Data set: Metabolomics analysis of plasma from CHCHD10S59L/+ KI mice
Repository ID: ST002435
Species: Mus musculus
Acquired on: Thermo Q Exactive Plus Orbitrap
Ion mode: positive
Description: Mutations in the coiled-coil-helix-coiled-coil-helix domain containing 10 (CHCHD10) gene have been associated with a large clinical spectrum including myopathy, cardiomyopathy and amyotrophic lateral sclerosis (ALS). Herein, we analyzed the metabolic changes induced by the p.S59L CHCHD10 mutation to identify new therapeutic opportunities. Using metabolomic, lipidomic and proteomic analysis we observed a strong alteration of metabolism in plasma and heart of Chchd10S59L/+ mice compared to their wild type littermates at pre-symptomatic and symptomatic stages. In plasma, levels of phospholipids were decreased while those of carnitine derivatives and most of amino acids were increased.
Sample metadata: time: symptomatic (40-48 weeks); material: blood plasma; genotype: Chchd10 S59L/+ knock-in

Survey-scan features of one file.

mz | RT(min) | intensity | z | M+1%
83.061 | 0.57 | 1.6e6 | - | -
75.101 | 0.57 | 3.8e5 | - | -
139.123 | 0.58 | 1.0e6 | 1 | 9
124.087 | 0.62 | 5.5e5 | - | -
120.102 | 0.71 | 4.1e5 | - | -
144.983 | 0.72 | 4.0e5 | - | -
124.087 | 0.74 | 5.2e5 | - | -
120.102 | 0.84 | 4.4e5 | 1 | 7
102.092 | 0.84 | 4.1e5 | - | -
124.087 | 0.86 | 5.3e5 | - | -
807.224 | 0.96 | 5.8e5 | - | -
120.102 | 0.97 | 3.6e5 | - | -
124.087 | 1.00 | 4.6e5 | - | -
736.138 | 1.01 | 5.9e5 | - | -
737.144 | 1.02 | 5.7e5 | - | -
666.060 | 1.02 | 4.8e5 | 1 | 62
255.066 | 1.02 | 2.3e6 | 1 | 16
285.077 | 1.02 | 6.8e5 | 1 | 16
271.061 | 1.02 | 6.4e5 | 1 | 16
351.018 | 1.04 | 4.5e5 | 1 | 19
123.045 | 1.05 | 3.6e5 | - | -
243.102 | 1.05 | 5.3e5 | 1 | 18
133.053 | 1.06 | 7.9e5 | - | -
335.023 | 1.06 | 6.9e5 | - | -
778.622 | 1.10 | 3.8e5 | - | -
444.300 | 1.10 | 3.6e5 | - | -
764.643 | 1.10 | 7.1e5 | 1 | 59
790.658 | 1.10 | 4.6e5 | - | -
846.759 | 1.10 | 4.2e5 | - | -
767.662 | 1.10 | 3.7e5 | - | -
778.658 | 1.10 | 3.6e5 | - | -
806.653 | 1.10 | 6.0e5 | 1 | 40
364.343 | 1.10 | 5.6e5 | - | -
792.637 | 1.10 | 4.8e5 | 1 | 60
740.549 | 1.11 | 2.2e6 | 1 | 58
162.055 | 1.11 | 9.0e5 | - | -
780.637 | 1.11 | 5.3e5 | 1 | 55
820.632 | 1.11 | 5.2e5 | 1 | 59
792.674 | 1.11 | 5.1e5 | - | -
259.243 | 1.11 | 5.0e5 | - | -
711.577 | 1.11 | 4.9e5 | - | -
724.624 | 1.11 | 4.3e5 | 1 | 54
776.643 | 1.11 | 4.0e5 | 1 | 56
788.643 | 1.11 | 3.8e5 | 1 | 52
723.523 | 1.11 | 3.7e5 | - | -
736.590 | 1.11 | 2.4e6 | 1 | 64
693.548 | 1.11 | 2.1e6 | 1 | 39
632.397 | 1.11 | 1.6e6 | 1 | 44
279.196 | 1.11 | 1.5e6 | 1 | 21
336.312 | 1.11 | 1.2e6 | 1 | 27
687.574 | 1.11 | 9.8e5 | 1 | 36
261.186 | 1.11 | 8.2e5 | - | -
575.505 | 1.11 | 7.8e5 | - | -
577.521 | 1.11 | 7.4e5 | 1 | 38
766.658 | 1.11 | 7.2e5 | - | -
343.228 | 1.11 | 7.0e5 | - | -
416.269 | 1.11 | 6.3e5 | - | -
722.594 | 1.11 | 6.0e5 | 1 | 68
764.607 | 1.11 | 5.8e5 | 1 | 48
794.617 | 1.11 | 5.6e5 | 1 | 68
203.180 | 1.11 | 5.4e5 | - | -
801.554 | 1.11 | 5.2e5 | - | -
785.578 | 1.11 | 4.8e5 | - | -
634.543 | 1.11 | 4.8e5 | 1 | 45
601.521 | 1.11 | 4.7e5 | 1 | 43
141.070 | 1.11 | 4.5e5 | - | -
615.501 | 1.11 | 4.5e5 | - | -
685.559 | 1.11 | 4.5e5 | - | -
790.623 | 1.11 | 4.5e5 | 1 | 52
762.595 | 1.11 | 4.3e5 | 1 | 42
804.638 | 1.11 | 4.1e5 | - | -
241.196 | 1.11 | 4.1e5 | - | -
603.536 | 1.11 | 4.0e5 | - | -
750.627 | 1.11 | 3.9e5 | - | -
728.585 | 1.11 | 3.9e5 | - | -
743.562 | 1.11 | 3.9e5 | - | -
724.613 | 1.11 | 3.8e5 | - | -
806.617 | 1.11 | 3.7e5 | 1 | 76
748.612 | 1.11 | 3.7e5 | - | -
794.653 | 1.11 | 3.7e5 | 1 | 50
848.773 | 1.11 | 3.6e5 | - | -
869.377 | 1.12 | 2.5e6 | - | -
677.553 | 1.12 | 2.1e6 | 1 | 46
719.564 | 1.12 | 1.6e6 | 1 | 39
679.569 | 1.12 | 1.5e6 | 1 | 42
319.285 | 1.12 | 1.4e6 | 1 | 18
712.592 | 1.12 | 1.3e6 | 1 | 47
636.559 | 1.12 | 7.3e5 | 1 | 45
701.553 | 1.12 | 6.4e5 | 1 | 61
668.548 | 1.12 | 5.9e5 | 1 | 52
631.496 | 1.12 | 5.5e5 | 1 | 42
786.590 | 1.12 | 5.1e5 | 1 | 54
766.563 | 1.12 | 4.4e5 | - | -
384.371 | 1.12 | 4.2e5 | - | -
724.538 | 1.12 | 4.1e5 | - | -
760.589 | 1.12 | 4.0e5 | - | -
242.012 | 1.12 | 3.9e5 | - | -
750.567 | 1.12 | 3.8e5 | - | -
714.606 | 1.12 | 9.8e5 | 1 | 44
205.123 | 1.12 | 7.1e5 | - | -
695.563 | 1.12 | 6.7e5 | - | -
703.568 | 1.12 | 6.5e5 | 1 | 42
610.186 | 1.12 | 4.1e5 | - | -
708.580 | 1.12 | 3.7e5 | - | -
615.370 | 1.13 | 2.3e6 | 1 | 50
317.212 | 1.13 | 2.3e6 | 1 | 25
315.196 | 1.13 | 1.8e6 | 1 | 23
752.584 | 1.13 | 1.2e6 | 1 | 57
638.339 | 1.13 | 1.2e6 | 1 | 40
219.175 | 1.13 | 1.1e6 | - | -
243.211 | 1.13 | 1.0e6 | - | -
365.197 | 1.13 | 8.7e5 | - | -
648.392 | 1.13 | 8.6e5 | 1 | 48
680.483 | 1.13 | 8.0e5 | 1 | 50
784.575 | 1.13 | 7.6e5 | - | -
733.543 | 1.13 | 7.4e5 | - | -
375.218 | 1.13 | 7.2e5 | - | -
700.618 | 1.13 | 7.0e5 | - | -
666.533 | 1.13 | 6.8e5 | 1 | 60
640.517 | 1.13 | 6.1e5 | 1 | 43
257.227 | 1.13 | 5.7e5 | - | -
397.384 | 1.13 | 5.2e5 | - | -
607.496 | 1.13 | 5.0e5 | - | -
778.597 | 1.13 | 5.0e5 | 1 | 56
661.558 | 1.13 | 4.9e5 | - | -
633.511 | 1.13 | 4.7e5 | - | -
605.479 | 1.13 | 4.7e5 | - | -
229.196 | 1.13 | 4.4e5 | - | -
792.577 | 1.13 | 4.3e5 | 1 | 50
337.275 | 1.13 | 3.6e5 | - | -
576.508 | 1.13 | 3.6e5 | - | -
335.223 | 1.13 | 2.4e6 | - | -
161.133 | 1.13 | 2.2e6 | 1 | 15
621.313 | 1.13 | 2.1e6 | 1 | 28
754.600 | 1.13 | 2.1e6 | 1 | 54
349.202 | 1.13 | 1.7e6 | - | -
331.191 | 1.13 | 1.5e6 | 1 | 18
738.605 | 1.13 | 1.4e6 | 1 | 53
128.063 | 1.13 | 7.2e5 | - | -
408.370 | 1.13 | 7.2e5 | - | -
189.164 | 1.13 | 6.7e5 | - | -
717.548 | 1.13 | 6.0e5 | - | -
219.211 | 1.13 | 5.0e5 | - | -
215.180 | 1.13 | 4.6e5 | - | -
771.597 | 1.13 | 4.4e5 | - | -
313.275 | 1.13 | 4.4e5 | - | -
223.133 | 1.13 | 4.3e5 | - | -
710.575 | 1.13 | 4.3e5 | - | -
576.468 | 1.13 | 4.1e5 | - | -
589.484 | 1.13 | 3.6e5 | - | -
339.290 | 1.14 | 5.7e5 | - | -
329.176 | 1.14 | 4.6e5 | - | -
217.196 | 1.14 | 4.2e5 | - | -
682.366 | 1.14 | 1.5e6 | 1 | 36
419.317 | 1.14 | 1.3e6 | - | -
347.186 | 1.14 | 1.2e6 | - | -
371.102 | 1.14 | 5.9e5 | - | -
735.555 | 1.14 | 4.5e5 | - | -
313.181 | 1.14 | 4.2e5 | - | -
325.202 | 1.14 | 4.2e5 | - | -
642.533 | 1.14 | 3.8e5 | - | -
207.102 | 1.14 | 3.8e5 | - | -
800.570 | 1.14 | 3.6e5 | - | -
488.326 | 1.14 | 6.3e5 | - | -
337.025 | 1.14 | 5.7e5 | - | -
353.233 | 1.14 | 5.3e5 | - | -
177.091 | 1.14 | 4.8e5 | - | -
201.164 | 1.14 | 4.7e5 | - | -
183.102 | 1.14 | 4.3e5 | - | -
363.181 | 1.14 | 4.2e5 | - | -
721.576 | 1.14 | 4.2e5 | - | -
598.485 | 1.14 | 3.9e5 | - | -
484.307 | 1.15 | 1.7e6 | - | -
544.365 | 1.15 | 1.6e6 | 1 | 30
431.180 | 1.15 | 2.3e6 | 1 | 26
380.338 | 1.15 | 1.7e6 | 1 | 26
460.296 | 1.15 | 1.6e6 | 1 | 27
363.312 | 1.15 | 1.2e6 | 1 | 22
430.289 | 1.15 | 1.1e6 | 1 | 34
439.322 | 1.15 | 4.9e5 | - | -
458.320 | 1.15 | 4.5e5 | - | -
305.176 | 1.15 | 4.1e5 | - | -
369.228 | 1.15 | 3.9e5 | - | -
459.342 | 1.15 | 3.7e5 | - | -
172.116 | 1.16 | 1.3e6 | - | -
391.285 | 1.16 | 1.3e6 | 1 | 26
513.286 | 1.16 | 7.8e5 | 1 | 31
395.244 | 1.16 | 6.5e5 | - | -
383.234 | 1.16 | 2.5e6 | - | -
379.249 | 1.16 | 8.2e5 | - | -
694.580 | 1.16 | 5.1e5 | - | -
461.400 | 1.16 | 4.9e5 | - | -
403.234 | 1.16 | 4.1e5 | - | -
452.396 | 1.17 | 1.2e6 | - | -
326.233 | 1.17 | 1.0e6 | - | -
543.345 | 1.17 | 7.8e5 | - | -
435.396 | 1.17 | 6.2e5 | - | -
500.302 | 1.17 | 5.9e5 | - | -
463.379 | 1.17 | 5.4e5 | - | -
191.107 | 1.17 | 5.3e5 | - | -
255.175 | 1.17 | 4.0e5 | - | -
381.192 | 1.17 | 3.7e5 | - | -
187.112 | 1.17 | 8.3e5 | - | -
143.086 | 1.17 | 5.3e5 | - | -
97.029 | 1.17 | 4.7e5 | - | -
425.306 | 1.17 | 4.3e5 | - | -
385.349 | 1.18 | 1.2e6 | - | -
69.034 | 1.18 | 5.5e5 | - | -
312.218 | 1.18 | 3.9e5 | - | -
297.243 | 1.18 | 2.2e6 | 1 | 18
270.171 | 1.18 | 2.0e6 | - | -
478.463 | 1.18 | 2.0e6 | 1 | 41
217.123 | 1.18 | 1.2e6 | - | -
103.055 | 1.18 | 1.2e6 | - | -
104.063 | 1.18 | 1.2e6 | - | -
399.327 | 1.18 | 1.1e6 | - | -
187.097 | 1.18 | 8.7e5 | - | -
207.123 | 1.18 | 8.1e5 | - | -
431.381 | 1.18 | 7.9e5 | - | -
121.065 | 1.18 | 6.1e5 | - | -
223.170 | 1.18 | 6.1e5 | - | -
217.159 | 1.18 | 5.8e5 | - | -
485.013 | 1.18 | 5.6e5 | - | -
85.029 | 1.18 | 5.6e5 | - | -
395.223 | 1.18 | 5.4e5 | - | -
229.123 | 1.18 | 4.8e5 | - | -
167.071 | 1.18 | 4.4e5 | - | -
424.365 | 1.19 | 2.6e6 | 1 | 24
445.369 | 1.19 | 2.5e6 | 1 | 41
354.374 | 1.19 | 1.9e6 | - | -
169.086 | 1.19 | 1.6e6 | - | -
163.076 | 1.19 | 1.4e6 | - | -
333.171 | 1.19 | 1.3e6 | - | -
252.160 | 1.19 | 1.3e6 | - | -
450.432 | 1.19 | 1.2e6 | - | -
408.239 | 1.19 | 1.0e6 | - | -
247.134 | 1.19 | 7.4e5 | - | -
638.518 | 1.19 | 6.9e5 | - | -
396.421 | 1.19 | 6.7e5 | - | -
321.243 | 1.19 | 6.4e5 | - | -
88.022 | 1.19 | 5.7e5 | - | -
464.448 | 1.19 | 5.5e5 | - | -
392.390 | 1.19 | 5.0e5 | - | -
546.344 | 1.19 | 4.8e5 | - | -
207.175 | 1.19 | 4.6e5 | - | -
485.578 | 1.19 | 4.6e5 | - | -
157.123 | 1.19 | 4.2e5 | - | -
199.112 | 1.19 | 3.9e5 | - | -
205.159 | 1.19 | 3.9e5 | - | -
119.069 | 1.19 | 3.8e5 | - | -
516.334 | 1.19 | 2.5e6 | 1 | 34
307.227 | 1.19 | 2.2e6 | 1 | 19
325.238 | 1.19 | 2.1e6 | 1 | 23
368.390 | 1.19 | 2.0e6 | - | -
165.091 | 1.19 | 1.4e6 | - | -
275.201 | 1.19 | 1.3e6 | - | -
328.249 | 1.19 | 1.2e6 | - | -
235.170 | 1.19 | 1.2e6 | - | -
256.155 | 1.19 | 1.1e6 | - | -
238.144 | 1.19 | 9.5e5 | - | -
251.201 | 1.19 | 9.2e5 | - | -
129.091 | 1.19 | 9.1e5 | - | -
317.176 | 1.19 | 7.2e5 | - | -
81.034 | 1.19 | 5.9e5 | - | -
305.248 | 1.19 | 5.8e5 | - | -
187.149 | 1.19 | 5.0e5 | - | -
308.223 | 1.19 | 4.9e5 | - | -
413.245 | 1.19 | 2.7e6 | - | -
518.313 | 1.19 | 2.6e6 | - | -
301.217 | 1.19 | 2.5e6 | - | -
499.270 | 1.19 | 2.4e6 | 1 | 40
675.679 | 1.19 | 1.4e6 | 1 | 41
384.239 | 1.19 | 1.2e6 | - | -
447.275 | 1.19 | 1.2e6 | - | -
359.223 | 1.19 | 1.0e6 | - | -
280.236 | 1.19 | 9.7e5 | - | -
464.302 | 1.19 | 7.9e5 | - | -
297.059 | 1.19 | 7.1e5 | - | -
263.201 | 1.19 | 6.6e5 | - | -
354.265 | 1.19 | 6.6e5 | - | -
269.212 | 1.19 | 5.9e5 | - | -
424.235 | 1.19 | 5.8e5 | - | -
449.150 | 1.19 | 5.2e5 | - | -
273.186 | 1.19 | 5.0e5 | - | -
251.238 | 1.19 | 4.7e5 | - | -
203.107 | 1.19 | 4.5e5 | - | -
201.128 | 1.19 | 3.8e5 | - | -
421.319 | 1.20 | 2.7e6 | 1 | 35
507.273 | 1.20 | 1.8e6 | 1 | 28
214.181 | 1.20 | 1.7e6 | - | -
254.212 | 1.20 | 1.5e6 | - | -
309.207 | 1.20 | 1.2e6 | - | -
399.148 | 1.20 | 1.1e6 | - | -
207.138 | 1.20 | 8.2e5 | - | -
289.180 | 1.20 | 6.7e5 | - | -
394.406 | 1.20 | 6.5e5 | - | -
361.332 | 1.20 | 6.1e5 | - | -
301.181 | 1.20 | 5.9e5 | - | -
355.377 | 1.20 | 5.6e5 | - | -
281.191 | 1.20 | 4.9e5 | - | -
454.391 | 1.20 | 1.6e6 | - | -
256.228 | 1.20 | 1.3e6 | - | -
242.176 | 1.20 | 1.1e6 | - | -
245.175 | 1.20 | 1.1e6 | - | -
523.248 | 1.20 | 9.7e5 | - | -
72.044 | 1.20 | 9.3e5 | - | -
246.106 | 1.20 | 8.3e5 | - | -
176.152 | 1.20 | 8.1e5 | - | -
400.234 | 1.20 | 8.0e5 | - | -
99.045 | 1.20 | 4.7e5 | - | -
355.192 | 1.20 | 4.0e5 | - | -
298.311 | 1.21 | 2.4e6 | - | -
249.170 | 1.21 | 1.7e6 | - | -
330.265 | 1.21 | 1.5e6 | - | -
79.055 | 1.21 | 1.1e6 | - | -
59.037 | 1.21 | 1.0e6 | - | -
496.422 | 1.21 | 1.0e6 | - | -
326.343 | 1.21 | 1.0e6 | - | -
224.165 | 1.21 | 9.1e5 | - | -
340.264 | 1.21 | 8.7e5 | - | -
277.181 | 1.21 | 7.5e5 | - | -
167.107 | 1.21 | 6.0e5 | - | -
250.144 | 1.21 | 4.5e5 | - | -
83.086 | 1.21 | 2.7e6 | - | -
408.385 | 1.21 | 2.4e6 | - | -
240.097 | 1.21 | 2.0e6 | - | -
86.061 | 1.21 | 9.4e5 | - | -
322.319 | 1.21 | 8.8e5 | - | -
99.081 | 1.21 | 7.8e5 | - | -
179.107 | 1.21 | 6.1e5 | - | -
211.170 | 1.22 | 2.4e6 | 1 | 25
225.149 | 1.22 | 1.3e6 | - | -
174.136 | 1.22 | 1.1e6 | - | -
521.514 | 1.22 | 1.1e6 | - | -
548.541 | 1.22 | 9.8e5 | - | -
368.353 | 1.22 | 9.1e5 | - | -
299.201 | 1.22 | 7.3e5 | - | -
335.295 | 1.22 | 2.1e6 | - | -
422.364 | 1.22 | 1.7e6 | - | -
175.112 | 1.22 | 1.5e6 | - | -
369.183 | 1.22 | 1.3e6 | - | -
593.599 | 1.22 | 1.2e6 | - | -
366.338 | 1.22 | 1.2e6 | - | -
231.160 | 1.22 | 9.9e5 | - | -
404.353 | 1.22 | 8.8e5 | - | -
438.396 | 1.22 | 7.8e5 | - | -
281.908 | 1.22 | 7.5e5 | - | -
392.244 | 1.22 | 7.1e5 | - | -
406.369 | 1.23 | 2.7e6 | 1 | 27
660.525 | 1.23 | 2.2e6 | - | -
100.076 | 1.23 | 2.0e6 | - | -
432.193 | 1.23 | 1.5e6 | - | -
86.061 | 1.23 | 1.5e6 | - | -
85.065 | 1.23 | 1.5e6 | - | -
167.143 | 1.23 | 1.4e6 | - | -
111.117 | 1.23 | 1.3e6 | - | -
237.149 | 1.23 | 1.2e6 | - | -
591.584 | 1.23 | 1.1e6 | - | -
282.898 | 1.23 | 8.5e5 | - | -
166.087 | 1.23 | 7.5e5 | - | -
185.174 | 1.23 | 7.1e5 | - | -
366.301 | 1.23 | 2.6e6 | - | -
59.037 | 1.23 | 2.1e6 | - | -
380.353 | 1.23 | 2.1e6 | - | -
353.270 | 1.23 | 1.9e6 | - | -
137.133 | 1.23 | 1.8e6 | - | -
520.511 | 1.23 | 1.8e6 | - | -
368.317 | 1.23 | 1.6e6 | - | -
115.055 | 1.23 | 1.6e6 | - | -
179.180 | 1.23 | 1.3e6 | - | -
667.600 | 1.23 | 1.2e6 | - | -
368.244 | 1.23 | 1.1e6 | - | -
71.050 | 1.23 | 1.1e6 | - | -
417.337 | 1.23 | 1.0e6 | - | -
195.175 | 1.23 | 9.9e5 | - | -
438.359 | 1.23 | 9.4e5 | - | -
180.139 | 1.23 | 8.1e5 | - | -
131.086 | 1.23 | 2.4e6 | - | -
325.294 | 1.23 | 2.1e6 | - | -
432.239 | 1.23 | 2.1e6 | - | -
468.391 | 1.23 | 2.0e6 | - | -
367.249 | 1.23 | 1.9e6 | - | -
192.139 | 1.23 | 1.9e6 | - | -
80.050 | 1.23 | 1.6e6 | - | -
143.107 | 1.23 | 1.4e6 | - | -
83.050 | 1.23 | 1.4e6 | - | -
511.521 | 1.23 | 1.2e6 | - | -
367.213 | 1.23 | 8.4e5 | - | -
136.121 | 1.23 | 8.1e5 | - | -
370.333 | 1.24 | 2.6e6 | - | -
350.306 | 1.24 | 2.1e6 | - | -
668.467 | 1.24 | 1.5e6 | - | -
308.296 | 1.24 | 1.3e6 | - | -
559.522 | 1.24 | 1.2e6 | - | -
72.045 | 1.24 | 2.2e6 | - | -
154.123 | 1.24 | 1.8e6 | - | -
375.323 | 1.24 | 1.7e6 | - | -
338.306 | 1.24 | 1.6e6 | - | -
165.164 | 1.24 | 1.5e6 | - | -
716.452 | 1.24 | 1.3e6 | - | -
